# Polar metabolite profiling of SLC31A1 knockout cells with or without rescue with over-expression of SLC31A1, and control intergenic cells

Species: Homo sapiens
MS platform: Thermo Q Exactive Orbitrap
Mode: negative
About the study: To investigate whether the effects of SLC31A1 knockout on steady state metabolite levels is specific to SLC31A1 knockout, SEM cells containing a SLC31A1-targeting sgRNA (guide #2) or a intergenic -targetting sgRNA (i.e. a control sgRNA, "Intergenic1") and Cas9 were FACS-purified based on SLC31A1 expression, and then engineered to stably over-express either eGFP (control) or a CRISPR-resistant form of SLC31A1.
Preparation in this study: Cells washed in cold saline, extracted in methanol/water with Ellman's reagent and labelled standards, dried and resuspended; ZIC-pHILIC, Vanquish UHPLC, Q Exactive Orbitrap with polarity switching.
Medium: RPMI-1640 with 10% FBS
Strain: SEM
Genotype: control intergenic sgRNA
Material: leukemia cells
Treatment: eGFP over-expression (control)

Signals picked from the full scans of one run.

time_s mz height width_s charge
177 78.011 3.0e5 18 -
179 76.970 1.8e6 18 -
179 179.000 1.5e6 16 -
179 149.000 8.6e5 26 -
179 166.014 7.2e5 99 -
179 222.973 6.8e5 24 -
179 222.993 6.5e5 5 -
179 225.981 4.5e5 30 -
179 470.948 3.9e5 16 1
179 84.009 3.4e5 55 -
179 222.967 3.3e5 3 -
179 121.998 3.2e5 8 -
179 178.928 3.2e5 46 -
179 258.985 3.1e5 3 -
179 116.014 3.0e5 6 -
179 422.068 2.8e5 6 -
179 259.977 2.7e5 4 -
181 165.992 4.1e5 58 -
181 408.005 3.5e5 8 -
181 99.009 3.4e5 13 -
181 150.998 2.9e5 24 -
182 180.995 7.6e5 70 -
182 112.004 2.9e5 55 -
183 442.932 4.3e5 16 -
184 166.054 1.5e6 107 -
184 151.997 1.3e6 54 -
184 407.002 1.1e6 32 -
184 362.993 1.0e6 56 1
184 178.051 8.6e5 27 -
184 224.986 8.6e5 33 -
184 742.953 7.3e5 22 -
184 492.877 6.7e5 40 -
184 121.041 5.0e5 26 -
184 298.943 4.3e5 5 -
184 232.924 4.1e5 3 -
184 348.977 3.9e5 13 -
184 97.983 3.0e5 51 -
184 171.067 2.9e5 13 -
184 120.994 2.7e5 6 -
185 490.881 3.0e6 43 -
